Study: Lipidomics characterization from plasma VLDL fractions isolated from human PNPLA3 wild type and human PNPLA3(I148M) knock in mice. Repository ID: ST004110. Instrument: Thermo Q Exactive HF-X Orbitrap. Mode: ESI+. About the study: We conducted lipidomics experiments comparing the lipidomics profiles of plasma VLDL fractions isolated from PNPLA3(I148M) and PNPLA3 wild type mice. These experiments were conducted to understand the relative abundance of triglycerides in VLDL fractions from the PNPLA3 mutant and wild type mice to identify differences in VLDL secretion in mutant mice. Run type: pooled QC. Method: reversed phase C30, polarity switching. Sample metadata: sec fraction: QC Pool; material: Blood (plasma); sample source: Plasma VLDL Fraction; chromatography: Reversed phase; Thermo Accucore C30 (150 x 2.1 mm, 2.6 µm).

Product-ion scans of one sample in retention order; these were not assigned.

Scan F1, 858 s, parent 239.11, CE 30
ion 57.63: 43, ion 59.94: 42, ion 60.67: 44, ion 65.11: 38, ion 65.51: 39, ion 67.15: 41, ion 68.24: 41, ion 76.14: 39, ion 82.10: 48, ion 84.46: 41, ion 99.88: 43, ion 125.42: 47, ion 128.46: 42, ion 135.81: 41, ion 141.83: 44, ion 141.87: 42, ion 169.15: 41, ion 172.88: 45, ion 210.69: 41, ion 218.52: 43, ion 223.84: 100, ion 234.92: 43

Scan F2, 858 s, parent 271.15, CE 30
ion 54.81: 41, ion 59.89: 43, ion 61.38: 56, ion 62.87: 56, ion 62.93: 42, ion 64.21: 43, ion 74.02: 61, ion 74.21: 49, ion 74.28: 49, ion 77.27: 46, ion 84.57: 45, ion 221.66: 44, ion 222.89: 100, ion 222.90: 77

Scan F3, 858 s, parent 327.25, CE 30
ion 50.22: 16, ion 59.58: 17, ion 62.91: 16, ion 63.19: 15, ion 65.47: 25, ion 65.48: 16, ion 68.20: 19, ion 68.73: 17, ion 77.36: 19, ion 79.54: 18, ion 84.16: 16, ion 92.83: 17, ion 98.83: 20, ion 102.10: 21, ion 108.91: 18, ion 174.58: 21, ion 187.64: 18, ion 189.28: 20, ion 221.93: 100, ion 228.87: 20, ion 301.48: 20

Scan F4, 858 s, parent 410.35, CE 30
ion 52.53: 14, ion 58.57: 12, ion 60.90: 13, ion 62.93: 14, ion 65.41: 12, ion 65.52: 11, ion 67.04: 11, ion 68.11: 12, ion 68.16: 13, ion 74.02: 14, ion 95.51: 15, ion 98.16: 14, ion 120.06: 12, ion 128.79: 14, ion 211.12: 15, ion 220.89: 100, ion 301.48: 19, ion 301.50: 18, ion 336.57: 15, ion 368.01: 12

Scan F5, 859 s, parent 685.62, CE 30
ion 54.14: 43, ion 54.32: 39, ion 63.01: 46, ion 63.01: 50, ion 68.16: 42, ion 72.76: 51, ion 106.08: 43, ion 113.38: 55, ion 127.76: 43, ion 141.12: 47, ion 187.77: 45, ion 190.28: 48, ion 224.41: 100, ion 224.42: 54, ion 299.76: 53, ion 300.65: 45, ion 344.03: 45, ion 408.73: 50, ion 584.04: 53

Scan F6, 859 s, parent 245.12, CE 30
ion 56.58: 31, ion 58.66: 31, ion 62.89: 35, ion 62.94: 40, ion 65.37: 30, ion 65.46: 34, ion 65.59: 30, ion 68.19: 28, ion 72.93: 31, ion 79.75: 28, ion 81.74: 34, ion 103.74: 34, ion 170.34: 30, ion 202.09: 32, ion 223.24: 100

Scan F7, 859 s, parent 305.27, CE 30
ion 50.05: 31, ion 50.25: 34, ion 55.48: 31, ion 65.38: 40, ion 65.45: 33, ion 65.70: 30, ion 67.03: 34, ion 68.10: 33, ion 77.30: 33, ion 80.76: 34, ion 84.47: 35, ion 104.93: 32, ion 108.15: 37, ion 115.10: 30, ion 156.63: 30, ion 179.92: 40, ion 194.92: 36, ion 215.94: 39, ion 301.49: 100, ion 303.34: 34

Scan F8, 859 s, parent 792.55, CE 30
ion 65.38: 57, ion 65.39: 52, ion 68.11: 58, ion 70.93: 56, ion 73.98: 53, ion 77.35: 52, ion 80.67: 57, ion 84.34: 51, ion 102.82: 53, ion 109.74: 50, ion 124.09: 50, ion 132.58: 64, ion 143.38: 49, ion 147.27: 59, ion 165.54: 52, ion 201.81: 54, ion 220.72: 50, ion 224.56: 100, ion 256.12: 51, ion 274.38: 55, ion 281.18: 56, ion 306.00: 60

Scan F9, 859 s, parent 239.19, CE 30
ion 56.75: 59, ion 58.80: 81, ion 65.39: 58, ion 68.69: 72, ion 74.73: 67, ion 76.48: 67, ion 78.02: 69, ion 81.73: 73, ion 86.55: 67, ion 89.99: 67, ion 95.91: 59, ion 102.33: 67, ion 115.33: 61, ion 119.86: 69, ion 120.64: 58, ion 128.51: 70, ion 131.90: 62, ion 196.12: 65, ion 198.53: 62, ion 224.54: 100, ion 224.56: 81, ion 228.70: 72

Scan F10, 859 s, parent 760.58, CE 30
ion 55.66: 29, ion 57.99: 26, ion 62.65: 26, ion 63.33: 28, ion 65.69: 30, ion 68.47: 32, ion 74.39: 31, ion 77.60: 33, ion 81.35: 32, ion 140.88: 33, ion 168.05: 31, ion 171.57: 30, ion 197.15: 30, ion 224.23: 100, ion 288.84: 33, ion 291.09: 34, ion 301.49: 43, ion 305.27: 33, ion 324.10: 34, ion 391.25: 34, ion 417.12: 33, ion 480.66: 40

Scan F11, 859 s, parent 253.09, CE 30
ion 61.41: 50, ion 63.14: 49, ion 65.72: 51, ion 68.43: 73, ion 68.43: 56, ion 68.43: 48, ion 74.77: 47, ion 77.53: 58, ion 77.55: 51, ion 78.73: 47, ion 90.41: 55, ion 104.33: 57, ion 107.99: 50, ion 140.29: 65, ion 152.08: 58, ion 167.95: 49, ion 192.46: 52, ion 205.62: 51, ion 225.34: 100

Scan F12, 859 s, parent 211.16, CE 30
ion 50.86: 92, ion 56.94: 85, ion 59.62: 86, ion 60.48: 83, ion 63.03: 84, ion 64.35: 98, ion 65.59: 82, ion 65.65: 93, ion 68.33: 94, ion 68.46: 90, ion 68.46: 90, ion 71.35: 100, ion 72.73: 86, ion 77.55: 88, ion 78.59: 81, ion 98.68: 93, ion 116.34: 97, ion 185.64: 95

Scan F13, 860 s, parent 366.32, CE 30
ion 50.78: 15, ion 58.58: 16, ion 63.07: 15, ion 65.55: 19, ion 65.60: 19, ion 65.63: 15, ion 65.63: 19, ion 68.38: 15, ion 71.16: 16, ion 80.90: 19, ion 84.62: 18, ion 86.34: 17, ion 122.50: 16, ion 137.69: 18, ion 163.38: 17, ion 170.14: 19, ion 210.96: 16, ion 212.52: 16, ion 221.68: 100, ion 301.49: 19, ion 337.07: 18, ion 350.19: 20

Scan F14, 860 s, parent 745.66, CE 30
ion 62.59: 32, ion 68.15: 37, ion 69.03: 31, ion 71.08: 29, ion 77.28: 27, ion 77.34: 28, ion 81.73: 32, ion 90.04: 27, ion 99.74: 36, ion 131.65: 27, ion 142.32: 29, ion 150.39: 32, ion 161.65: 29, ion 221.35: 100, ion 221.36: 66, ion 301.48: 50, ion 327.81: 27, ion 361.41: 30, ion 362.02: 43, ion 563.09: 32, ion 716.85: 31, ion 734.31: 33

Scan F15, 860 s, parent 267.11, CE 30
ion 52.32: 67, ion 57.49: 65, ion 60.49: 75, ion 60.52: 68, ion 62.86: 67, ion 62.89: 78, ion 62.89: 100, ion 62.91: 74, ion 65.43: 77, ion 68.13: 88, ion 74.93: 73, ion 95.55: 65, ion 104.41: 69, ion 116.07: 70, ion 153.70: 76, ion 233.33: 74, ion 253.46: 89

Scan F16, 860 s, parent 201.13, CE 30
ion 56.10: 80, ion 57.13: 83, ion 58.50: 85, ion 59.08: 91, ion 59.95: 89, ion 62.83: 85, ion 63.02: 82, ion 65.45: 81, ion 68.07: 96, ion 68.11: 100, ion 77.28: 83, ion 81.18: 87, ion 83.27: 86, ion 84.38: 91, ion 88.47: 92, ion 111.10: 85, ion 115.87: 91, ion 117.97: 88, ion 118.19: 97, ion 130.09: 86, ion 133.28: 80, ion 194.13: 95

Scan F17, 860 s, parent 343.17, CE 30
ion 60.96: 26, ion 62.69: 27, ion 68.09: 34, ion 74.01: 30, ion 90.22: 29, ion 99.51: 29, ion 158.03: 35, ion 194.26: 39, ion 220.50: 29, ion 224.05: 100, ion 224.94: 40, ion 245.85: 32, ion 248.86: 33

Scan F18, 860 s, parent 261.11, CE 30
ion 56.19: 59, ion 56.91: 56, ion 59.17: 58, ion 61.06: 56, ion 63.44: 65, ion 63.45: 50, ion 63.46: 51, ion 65.91: 60, ion 68.62: 61, ion 71.50: 57, ion 74.85: 54, ion 77.95: 53, ion 81.55: 51, ion 89.21: 59, ion 89.70: 57, ion 90.28: 53, ion 153.35: 75, ion 178.84: 63, ion 196.87: 52, ion 224.04: 89, ion 224.05: 100

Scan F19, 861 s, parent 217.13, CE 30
ion 60.52: 85, ion 62.84: 87, ion 62.90: 93, ion 62.92: 85, ion 65.32: 100, ion 65.47: 76, ion 66.82: 88, ion 68.16: 95, ion 77.36: 88, ion 80.84: 75, ion 88.54: 91, ion 88.54: 87, ion 90.37: 91, ion 145.75: 80, ion 151.93: 85, ion 153.05: 88, ion 158.05: 75, ion 168.59: 96, ion 168.92: 81, ion 187.73: 75, ion 200.02: 84, ion 204.31: 86

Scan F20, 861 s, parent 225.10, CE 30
ion 52.50: 59, ion 62.89: 100, ion 62.92: 76, ion 65.31: 65, ion 65.46: 80, ion 77.27: 85, ion 124.70: 71, ion 127.98: 99, ion 189.64: 63, ion 213.85: 61

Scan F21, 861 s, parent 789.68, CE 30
ion 55.03: 46, ion 60.26: 42, ion 62.85: 54, ion 62.85: 41, ion 65.43: 41, ion 68.09: 46, ion 72.31: 43, ion 79.99: 51, ion 90.43: 45, ion 92.21: 48, ion 112.05: 43, ion 136.82: 44, ion 224.25: 47, ion 263.38: 41, ion 301.50: 100, ion 313.56: 48, ion 324.50: 45, ion 387.84: 44, ion 403.41: 41, ion 407.49: 52, ion 425.32: 45, ion 492.84: 44

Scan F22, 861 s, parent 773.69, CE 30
ion 62.82: 35, ion 65.41: 34, ion 65.86: 36, ion 68.15: 43, ion 70.98: 37, ion 88.26: 40, ion 102.09: 40, ion 107.97: 39, ion 135.17: 34, ion 161.52: 35, ion 169.11: 38, ion 170.67: 35, ion 192.39: 36, ion 198.13: 36, ion 224.87: 100, ion 244.01: 39, ion 255.94: 34, ion 260.91: 41, ion 427.38: 36, ion 584.54: 39, ion 599.38: 35, ion 669.11: 44

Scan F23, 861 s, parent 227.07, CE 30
ion 57.76: 60, ion 58.73: 56, ion 63.25: 54, ion 66.00: 79, ion 66.78: 59, ion 69.37: 55, ion 71.61: 62, ion 71.61: 50, ion 71.86: 54, ion 72.31: 50, ion 90.14: 53, ion 93.28: 56, ion 93.92: 53, ion 144.11: 54, ion 147.98: 58, ion 168.21: 57, ion 224.85: 57, ion 224.87: 100

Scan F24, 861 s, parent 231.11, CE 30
ion 50.08: 40, ion 51.37: 36, ion 61.92: 33, ion 68.07: 46, ion 71.06: 49, ion 71.94: 40, ion 77.22: 35, ion 103.57: 34, ion 111.71: 37, ion 122.10: 45, ion 126.24: 37, ion 146.61: 35, ion 153.74: 37, ion 172.66: 68, ion 182.39: 38, ion 222.58: 74, ion 222.59: 100

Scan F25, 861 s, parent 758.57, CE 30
ion 59.27: 28, ion 65.45: 22, ion 68.13: 33, ion 68.15: 28, ion 74.04: 24, ion 84.63: 23, ion 97.35: 25, ion 107.58: 24, ion 134.26: 23, ion 148.49: 24, ion 150.98: 27, ion 183.24: 25, ion 222.60: 100, ion 276.75: 28, ion 301.49: 34, ion 308.07: 25, ion 565.35: 28

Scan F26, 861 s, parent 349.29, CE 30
ion 50.77: 34, ion 51.26: 28, ion 56.21: 34, ion 62.83: 37, ion 65.36: 39, ion 65.36: 34, ion 68.05: 43, ion 76.25: 35, ion 77.25: 36, ion 80.69: 34, ion 88.38: 36, ion 106.66: 29, ion 195.50: 38, ion 280.08: 36, ion 301.49: 100, ion 330.53: 36

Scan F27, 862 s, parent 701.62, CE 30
ion 50.05: 12, ion 53.59: 15, ion 68.30: 13, ion 71.19: 13, ion 74.16: 14, ion 100.90: 14, ion 168.11: 14, ion 208.48: 13, ion 209.45: 14, ion 221.09: 100, ion 301.49: 41, ion 311.81: 15, ion 325.98: 16, ion 335.57: 13, ion 344.68: 14, ion 469.12: 16, ion 484.19: 17, ion 642.45: 15

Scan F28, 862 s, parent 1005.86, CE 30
ion 87.50: 39, ion 102.80: 40, ion 275.63: 35, ion 281.73: 35, ion 293.33: 41, ion 301.49: 100, ion 329.85: 38, ion 367.26: 36, ion 762.69: 37, ion 988.61: 49

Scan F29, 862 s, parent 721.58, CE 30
ion 54.15: 53, ion 54.41: 50, ion 56.73: 49, ion 59.03: 49, ion 64.35: 54, ion 68.05: 57, ion 68.11: 61, ion 68.13: 63, ion 69.28: 55, ion 70.94: 57, ion 74.01: 48, ion 74.01: 53, ion 77.03: 46, ion 87.04: 48, ion 142.55: 48, ion 158.61: 49, ion 158.68: 48, ion 225.63: 100, ion 235.32: 47, ion 301.49: 79, ion 357.92: 49, ion 527.23: 47

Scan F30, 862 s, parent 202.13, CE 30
ion 50.15: 100, ion 52.76: 92, ion 61.01: 83, ion 61.07: 79, ion 63.39: 81, ion 63.41: 79, ion 63.43: 91, ion 65.09: 81, ion 66.08: 82, ion 68.72: 80, ion 69.65: 82, ion 71.68: 80, ion 71.70: 84, ion 78.03: 91, ion 81.66: 93, ion 85.18: 82, ion 90.66: 85, ion 107.98: 91, ion 109.41: 77, ion 111.71: 80, ion 116.72: 93, ion 137.86: 91

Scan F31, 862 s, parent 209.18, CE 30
ion 53.00: 82, ion 55.36: 67, ion 57.37: 68, ion 62.89: 72, ion 62.95: 60, ion 65.38: 74, ion 65.43: 73, ion 65.56: 75, ion 66.91: 75, ion 68.10: 76, ion 71.00: 70, ion 71.03: 73, ion 71.07: 100, ion 74.09: 80, ion 84.30: 74, ion 91.72: 66, ion 92.78: 68, ion 92.89: 77, ion 97.31: 63, ion 106.06: 71, ion 131.96: 78, ion 178.10: 69

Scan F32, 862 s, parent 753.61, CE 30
ion 55.47: 34, ion 60.97: 36, ion 65.58: 31, ion 65.63: 38, ion 66.16: 36, ion 68.18: 46, ion 68.22: 41, ion 68.28: 43, ion 74.17: 43, ion 78.07: 38, ion 80.84: 37, ion 88.87: 41, ion 102.42: 42, ion 107.76: 38, ion 206.08: 38, ion 301.48: 68, ion 301.50: 100, ion 433.22: 41, ion 472.99: 43, ion 538.17: 40, ion 731.03: 55

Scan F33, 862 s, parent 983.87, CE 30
ion 70.88: 46, ion 74.01: 37, ion 77.13: 36, ion 81.53: 42, ion 84.12: 44, ion 92.08: 36, ion 101.06: 37, ion 102.63: 36, ion 104.22: 36, ion 106.45: 36, ion 108.32: 39, ion 151.99: 36, ion 155.69: 34, ion 173.73: 39, ion 175.73: 35, ion 181.74: 35, ion 301.49: 100, ion 380.69: 45, ion 670.07: 37, ion 690.40: 43, ion 717.45: 43, ion 834.14: 42

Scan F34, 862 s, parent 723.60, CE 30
ion 54.98: 24, ion 62.98: 26, ion 65.51: 30, ion 65.65: 28, ion 68.22: 24, ion 68.35: 23, ion 69.90: 24, ion 71.10: 26, ion 77.48: 25, ion 77.56: 22, ion 81.10: 23, ion 89.14: 23, ion 102.50: 25, ion 130.57: 25, ion 135.98: 23, ion 138.43: 23, ion 201.82: 24, ion 222.97: 100, ion 301.49: 32, ion 306.95: 23, ion 317.84: 24, ion 368.77: 26

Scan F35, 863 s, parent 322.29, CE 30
ion 54.76: 44, ion 65.53: 37, ion 68.15: 43, ion 109.67: 41, ion 120.74: 42, ion 148.82: 39, ion 206.20: 44, ion 224.84: 100

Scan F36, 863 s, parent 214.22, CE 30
ion 56.08: 93, ion 61.58: 91, ion 62.86: 97, ion 62.87: 83, ion 65.47: 89, ion 71.05: 94, ion 74.81: 93, ion 86.87: 93, ion 96.05: 90, ion 97.85: 91, ion 99.44: 84, ion 103.28: 79, ion 107.59: 98, ion 111.87: 83, ion 163.91: 100, ion 208.57: 88

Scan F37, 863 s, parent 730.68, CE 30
ion 53.31: 30, ion 53.75: 32, ion 55.19: 33, ion 56.48: 33, ion 58.88: 29, ion 60.83: 32, ion 63.36: 34, ion 67.21: 34, ion 68.66: 33, ion 71.09: 31, ion 75.51: 31, ion 93.42: 36, ion 159.71: 30, ion 165.35: 32, ion 193.72: 33, ion 301.48: 100, ion 318.13: 41, ion 362.36: 39, ion 520.54: 31, ion 606.70: 39, ion 608.70: 36, ion 713.44: 36

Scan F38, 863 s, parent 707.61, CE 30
ion 59.66: 38, ion 61.93: 30, ion 65.51: 36, ion 77.45: 32, ion 79.71: 33, ion 80.77: 38, ion 92.43: 36, ion 94.43: 40, ion 100.10: 34, ion 102.10: 37, ion 134.86: 35, ion 144.76: 34, ion 206.72: 40, ion 225.60: 100, ion 244.48: 38, ion 328.32: 34, ion 339.92: 38, ion 415.69: 37, ion 438.99: 41, ion 462.73: 47, ion 530.89: 36, ion 635.57: 46

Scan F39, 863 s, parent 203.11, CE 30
ion 65.71: 84, ion 68.26: 89, ion 68.32: 93, ion 68.39: 92, ion 80.63: 100, ion 81.02: 84, ion 82.09: 94, ion 93.07: 91, ion 93.14: 84, ion 113.88: 88, ion 116.82: 82

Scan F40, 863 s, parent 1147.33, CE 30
ion 83.82: 44, ion 96.46: 39, ion 122.01: 53, ion 133.65: 51, ion 159.89: 40, ion 159.90: 45, ion 175.55: 48, ion 225.15: 100, ion 301.49: 70, ion 370.46: 42, ion 413.39: 45, ion 421.65: 41, ion 684.15: 43

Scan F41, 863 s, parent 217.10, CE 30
ion 51.10: 72, ion 52.27: 90, ion 59.81: 78, ion 62.81: 87, ion 88.52: 70, ion 113.18: 93, ion 123.46: 100, ion 151.46: 74, ion 153.93: 89, ion 155.34: 71, ion 176.20: 84, ion 187.11: 89

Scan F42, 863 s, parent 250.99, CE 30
ion 50.13: 47, ion 55.68: 43, ion 63.38: 49, ion 63.45: 49, ion 67.14: 43, ion 70.22: 51, ion 71.62: 41, ion 80.00: 55, ion 122.39: 53, ion 124.04: 54, ion 127.03: 45, ion 127.30: 46, ion 173.20: 53, ion 179.67: 50, ion 224.26: 68, ion 224.27: 100

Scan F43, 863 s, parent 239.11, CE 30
ion 51.80: 69, ion 52.61: 78, ion 55.77: 75, ion 58.28: 77, ion 60.46: 81, ion 60.81: 73, ion 62.91: 89, ion 62.92: 83, ion 62.96: 76, ion 68.15: 71, ion 70.13: 81, ion 83.84: 83, ion 90.57: 83, ion 91.16: 77, ion 102.28: 100, ion 109.31: 84, ion 152.45: 82, ion 169.04: 80, ion 195.25: 92, ion 196.97: 84, ion 234.70: 80

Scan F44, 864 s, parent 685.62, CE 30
ion 60.51: 34, ion 60.71: 35, ion 62.91: 33, ion 65.38: 37, ion 65.39: 42, ion 65.58: 32, ion 68.17: 35, ion 69.39: 36, ion 77.38: 41, ion 102.16: 33, ion 143.31: 39, ion 169.15: 39, ion 182.07: 34, ion 198.25: 36, ion 223.84: 100, ion 223.85: 39, ion 247.29: 35, ion 298.54: 43, ion 408.97: 40, ion 542.91: 37

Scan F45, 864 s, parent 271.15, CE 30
ion 65.67: 18, ion 68.41: 21, ion 74.15: 21, ion 76.02: 21, ion 77.50: 20, ion 80.79: 25, ion 84.50: 27, ion 102.29: 23, ion 105.26: 23, ion 106.71: 21, ion 111.97: 22, ion 141.92: 25, ion 159.59: 20, ion 222.90: 100

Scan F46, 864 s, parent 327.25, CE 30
ion 79.04: 50, ion 80.75: 50, ion 88.80: 48, ion 147.66: 47, ion 155.28: 42, ion 224.55: 54, ion 224.56: 100, ion 235.52: 48, ion 324.08: 54

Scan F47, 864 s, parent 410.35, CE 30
ion 62.79: 26, ion 63.48: 27, ion 63.48: 26, ion 66.04: 25, ion 68.76: 26, ion 68.77: 30, ion 71.66: 27, ion 72.25: 26, ion 74.74: 32, ion 78.03: 25, ion 82.62: 26, ion 85.29: 29, ion 135.87: 28, ion 161.95: 28, ion 221.91: 100, ion 221.93: 53, ion 253.71: 28, ion 286.56: 26, ion 301.49: 49, ion 318.69: 26, ion 378.18: 26, ion 388.30: 30

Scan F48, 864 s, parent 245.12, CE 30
ion 50.50: 57, ion 51.48: 51, ion 51.62: 52, ion 54.86: 52, ion 63.04: 52, ion 68.28: 45, ion 68.56: 51, ion 74.49: 45, ion 106.17: 52, ion 124.26: 54, ion 127.54: 56, ion 140.46: 55, ion 205.14: 46, ion 205.97: 58, ion 223.23: 100, ion 223.24: 83

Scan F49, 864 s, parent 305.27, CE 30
ion 52.70: 22, ion 53.53: 22, ion 63.14: 28, ion 65.72: 24, ion 68.50: 25, ion 71.28: 29, ion 73.07: 22, ion 74.26: 21, ion 74.35: 26, ion 74.38: 25, ion 83.04: 25, ion 95.60: 39, ion 101.02: 24, ion 117.72: 25, ion 127.64: 24, ion 131.96: 25, ion 150.53: 22, ion 156.65: 24, ion 301.48: 100

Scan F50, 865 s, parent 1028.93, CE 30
ion 74.24: 28, ion 84.52: 31, ion 90.63: 31, ion 97.86: 32, ion 104.43: 32, ion 116.62: 35, ion 136.03: 32, ion 156.26: 32, ion 158.55: 34, ion 162.90: 32, ion 184.48: 27, ion 204.07: 31, ion 222.76: 100, ion 271.56: 27, ion 301.49: 48, ion 329.29: 29, ion 466.13: 40, ion 553.41: 32, ion 558.77: 34, ion 587.15: 32, ion 628.19: 31, ion 693.60: 31

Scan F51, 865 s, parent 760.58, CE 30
ion 53.22: 32, ion 53.82: 30, ion 56.43: 29, ion 59.58: 28, ion 64.74: 31, ion 65.66: 37, ion 65.68: 30, ion 67.80: 41, ion 68.54: 32, ion 75.51: 35, ion 84.93: 35, ion 111.32: 30, ion 139.50: 33, ion 152.12: 38, ion 193.21: 37, ion 246.23: 38, ion 301.48: 100, ion 315.11: 35, ion 381.33: 31, ion 495.01: 34, ion 517.07: 33

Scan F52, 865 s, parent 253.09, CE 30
ion 58.33: 39, ion 62.93: 44, ion 62.94: 40, ion 65.21: 39, ion 65.45: 41, ion 68.20: 42, ion 76.04: 45, ion 77.37: 40, ion 86.15: 46, ion 89.12: 39, ion 104.03: 45, ion 107.63: 39, ion 113.63: 48, ion 122.31: 42, ion 126.32: 47, ion 133.68: 42, ion 134.24: 47, ion 150.58: 41, ion 170.54: 44, ion 207.90: 47, ion 225.34: 100, ion 237.30: 43

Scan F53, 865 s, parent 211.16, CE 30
ion 52.24: 78, ion 62.31: 79, ion 65.39: 94, ion 65.46: 76, ion 68.15: 77, ion 69.66: 81, ion 71.12: 80, ion 73.57: 79, ion 81.73: 87, ion 86.18: 76, ion 86.38: 82, ion 102.09: 79, ion 108.76: 82, ion 119.50: 85, ion 132.14: 75, ion 135.46: 81, ion 182.97: 81, ion 188.27: 83, ion 192.72: 100, ion 193.14: 81

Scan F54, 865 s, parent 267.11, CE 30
ion 54.03: 22, ion 56.07: 19, ion 65.56: 25, ion 68.16: 19, ion 68.28: 18, ion 71.11: 21, ion 71.14: 20, ion 74.00: 17, ion 74.17: 16, ion 77.32: 19, ion 81.74: 21, ion 84.26: 21, ion 97.31: 19, ion 102.10: 19, ion 172.10: 20, ion 194.65: 20, ion 221.77: 26, ion 222.39: 100, ion 224.73: 20

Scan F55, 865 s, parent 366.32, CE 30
ion 51.51: 22, ion 52.88: 24, ion 63.01: 22, ion 65.31: 28, ion 65.52: 22, ion 71.00: 27, ion 71.36: 22, ion 73.47: 23, ion 84.63: 26, ion 84.65: 23, ion 93.67: 23, ion 103.51: 22, ion 132.28: 28, ion 137.96: 26, ion 147.98: 22, ion 174.06: 22, ion 203.40: 22, ion 220.38: 23, ion 221.67: 100, ion 221.69: 43, ion 223.86: 24, ion 312.76: 28

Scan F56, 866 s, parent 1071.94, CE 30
ion 85.02: 26, ion 94.62: 29, ion 100.01: 28, ion 102.93: 26, ion 118.16: 25, ion 127.06: 26, ion 130.37: 24, ion 136.84: 25, ion 301.49: 100, ion 456.64: 27, ion 530.37: 33, ion 732.90: 40, ion 789.40: 29, ion 829.65: 32, ion 967.28: 35

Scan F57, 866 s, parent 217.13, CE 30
ion 55.89: 76, ion 61.62: 73, ion 65.13: 78, ion 65.18: 77, ion 66.74: 79, ion 77.01: 88, ion 77.21: 84, ion 79.18: 76, ion 81.98: 74, ion 84.97: 78, ion 88.09: 100, ion 89.16: 83, ion 114.44: 81

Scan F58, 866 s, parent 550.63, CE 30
ion 55.70: 53, ion 60.23: 53, ion 63.34: 49, ion 67.82: 55, ion 67.83: 57, ion 67.89: 67, ion 70.72: 47, ion 71.43: 52, ion 73.57: 54, ion 73.58: 68, ion 73.99: 51, ion 87.48: 54, ion 123.38: 48, ion 129.07: 49, ion 129.13: 55, ion 147.20: 48, ion 172.31: 47, ion 225.67: 100, ion 248.01: 50, ion 278.26: 58, ion 282.36: 51, ion 421.19: 56

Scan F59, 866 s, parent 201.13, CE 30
ion 62.58: 80, ion 62.66: 87, ion 63.64: 75, ion 63.83: 81, ion 64.15: 100, ion 65.20: 81, ion 65.20: 99, ion 65.21: 98, ion 73.73: 75, ion 84.24: 82, ion 89.52: 69, ion 89.52: 80, ion 99.65: 76, ion 106.45: 88, ion 107.09: 89, ion 153.61: 77, ion 192.77: 94

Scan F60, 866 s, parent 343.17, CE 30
ion 51.10: 32, ion 54.17: 33, ion 63.37: 49, ion 65.76: 44, ion 68.45: 37, ion 68.49: 42, ion 73.32: 35, ion 79.61: 37, ion 85.93: 37, ion 100.69: 38, ion 102.86: 45, ion 107.89: 33, ion 126.00: 36, ion 151.03: 37, ion 160.89: 37, ion 165.22: 37, ion 222.67: 100, ion 222.68: 64, ion 246.30: 42
